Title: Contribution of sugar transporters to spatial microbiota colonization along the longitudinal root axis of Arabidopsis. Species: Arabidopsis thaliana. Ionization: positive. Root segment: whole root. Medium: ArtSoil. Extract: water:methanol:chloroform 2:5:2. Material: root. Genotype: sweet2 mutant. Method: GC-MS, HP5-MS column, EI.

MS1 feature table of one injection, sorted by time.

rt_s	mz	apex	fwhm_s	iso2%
1435	260.2	3.4e3	2	-
1435	108.1	1.4e4	2	-
1435	115.0	9.4e3	2	-
1435	110.1	8.5e3	2	-
1435	193.1	7.9e3	4	-
1435	118.1	7.9e3	2	-
1435	231.2	7.8e3	2	-
1435	181.1	6.6e3	2	-
1435	141.1	6.0e3	3	-
1435	116.0	5.8e3	2	-
1435	128.1	5.0e3	3	-
1435	211.1	4.4e3	3	-
1435	168.0	3.8e3	2	-
1435	138.1	3.1e3	2	-
1435	123.1	2.6e4	2	-
1435	97.1	2.4e4	2	-
1435	146.1	2.2e4	2	-
1435	155.1	2.2e4	2	-
1435	148.1	2.2e4	3	-
1435	215.2	2.1e4	2	-
1435	177.1	2.0e4	2	-
1435	83.1	2.0e4	2	-
1435	157.1	1.9e4	2	-
1435	117.1	1.9e4	2	-
1435	189.1	1.9e4	2	-
1435	67.1	1.9e4	2	-
1435	199.1	1.7e4	2	-
1435	201.1	1.7e4	2	-
1435	137.1	1.6e4	2	-
1435	303.3	1.6e4	2	11
1435	134.1	1.5e4	2	-
1435	106.1	1.4e4	2	-
1435	261.2	1.4e4	2	12
1435	245.2	1.4e4	2	-
1435	247.2	1.4e4	2	-
1435	185.1	1.4e4	2	-
1435	132.1	1.4e4	2	-
1435	171.1	1.3e4	2	-
1435	162.1	1.3e4	2	-
1435	158.1	1.3e4	2	-
1435	354.3	1.3e4	2	-
1435	96.1	1.3e4	3	-
1435	144.1	1.3e4	2	-
1435	229.2	1.2e4	2	-
1435	174.1	1.2e4	2	-
1435	187.1	1.2e4	2	-
1435	151.1	1.2e4	2	-
1435	125.1	1.2e4	3	-
1435	99.1	1.0e4	2	-
1435	227.1	1.0e4	2	-
1435	287.2	9.9e3	2	-
1435	136.1	9.7e3	2	-
1435	197.1	9.7e3	2	-
1435	228.2	9.2e3	2	-
1435	169.1	9.2e3	2	-
1435	221.2	9.1e3	3	-
1435	179.1	8.9e3	2	-
1435	235.2	8.5e3	2	12
1435	205.1	8.4e3	2	-
1435	139.1	7.7e3	2	-
1435	200.1	7.7e3	2	-
1435	234.2	7.6e3	2	-
1435	103.0	7.1e3	3	-
1435	172.1	7.1e3	2	-
1435	196.1	6.6e3	2	-
1435	216.1	6.2e3	2	-
1435	183.1	5.7e3	2	-
1435	182.1	5.4e3	2	-
1435	178.1	5.2e3	2	-
1435	289.2	5.0e3	2	-
1435	301.2	4.7e3	2	-
1435	188.1	4.3e3	2	-
1435	80.1	4.2e3	3	-
1435	153.1	4.2e3	2	-
1435	170.0	4.2e3	2	-
1435	353.3	4.0e3	2	-
1435	339.3	3.9e3	2	-
1435	167.1	3.5e3	3	-
1435	84.1	3.3e3	3	-
1435	198.1	3.3e3	2	-
1435	232.1	3.2e3	3	-
1435	485.4	3.2e3	3	-
1435	242.1	3.1e3	2	-
1435	194.1	2.9e3	3	-
1435	68.1	2.8e3	2	-
1435	180.1	2.8e3	3	-
1435	61.0	2.8e3	3	-
1435	291.2	2.5e3	2	-
1436	111.1	2.3e4	2	24
1436	175.1	2.2e4	2	-
1436	355.3	1.7e4	2	-
1436	329.3	1.7e4	2	-
1436	259.2	1.3e4	2	-
1436	214.1	1.2e4	2	-
1436	368.3	1.0e4	2	24
1436	273.2	9.7e3	2	-
1436	94.1	9.6e3	2	-
1436	302.3	9.6e3	2	-
1436	274.2	9.6e3	2	-
1436	283.2	9.5e3	3	25
1436	288.3	8.8e3	2	-
1436	241.2	8.1e3	2	-
1436	233.2	7.6e3	2	-
1436	156.1	7.4e3	2	-
1436	395.4	7.3e3	2	-
1436	92.1	6.7e3	2	-
1436	195.1	6.3e3	3	-
1436	367.3	5.7e3	2	-
1436	186.1	5.1e3	2	-
1436	484.5	5.1e3	3	-
1436	101.0	5.1e3	3	-
1436	342.2	5.0e3	3	-
1436	142.1	5.0e3	2	-
1436	202.1	4.6e3	2	-
1436	248.2	4.4e3	2	-
1436	249.1	4.2e3	3	-
1436	89.0	4.0e3	3	-
1436	345.2	4.0e3	3	-
1436	239.1	3.8e3	3	-
1436	250.1	3.8e3	2	-
1436	315.2	3.7e3	3	-
1436	328.2	3.5e3	3	-
1436	251.0	2.5e3	4	-
1436	269.0	4.9e3	5	-
1436	104.0	3.6e3	3	-
1436	222.1	2.8e3	3	-
1436	444.3	2.8e3	2	13
1436	154.0	2.6e3	4	-
1436	184.1	2.6e3	2	-
1436	343.1	4.2e3	4	-
1441	215.1	2.8e3	2	-
1462	221.1	8.7e3	7	-
1463	295.1	4.1e3	4	-
1480	268.0	3.1e3	4	-
1480	401.0	4.1e3	3	-
1480	431.1	9.3e3	3	-
1480	267.0	8.4e3	4	-
1480	205.0	3.7e3	4	-
1480	325.0	3.0e3	4	-
1481	356.1	1.6e4	3	-
1481	295.1	1.6e4	3	-
1481	357.1	1.1e4	3	13
1481	297.1	3.1e3	4	-
1481	279.0	3.0e3	3	-
1481	341.0	1.4e4	3	30
1481	503.1	1.0e4	3	-
1481	369.1	8.5e3	3	28
1481	296.1	5.5e3	3	-
1481	415.0	5.0e3	3	-
1481	432.1	2.9e3	3	-
1481	361.1	6.8e3	3	25
1481	505.1	4.0e3	3	16
1497	71.1	3.9e3	4	-
1497	219.1	6.6e3	3	-
1497	236.0	6.4e3	3	-
1497	179.0	5.8e3	3	22
1497	97.0	2.9e3	11	-
1497	192.0	4.5e3	4	-
1497	238.0	3.6e3	3	-
1497	85.1	3.4e3	4	-
1497	237.1	2.5e3	3	-
1498	488.4	3.9e3	3	-
1529	129.0	5.9e3	9	-
1551	429.1	1.8e4	4	-
1551	295.1	1.1e4	3	-
1551	503.2	6.7e3	3	-
1551	415.0	3.5e3	3	-
1551	297.1	2.7e3	4	-
1551	205.0	2.5e3	8	-
1551	431.1	6.0e3	3	-
1551	341.0	1.0e4	4	-
1551	282.0	1.0e4	6	-
1551	369.1	5.9e3	3	-
1551	296.1	3.5e3	3	-
1551	505.1	3.0e3	3	-
1551	401.0	3.1e3	4	-
1553	96.9	2.6e3	9	-
1556	175.1	2.6e3	5	-
1556	316.2	5.4e3	3	-
1593	219.0	3.2e3	4	-
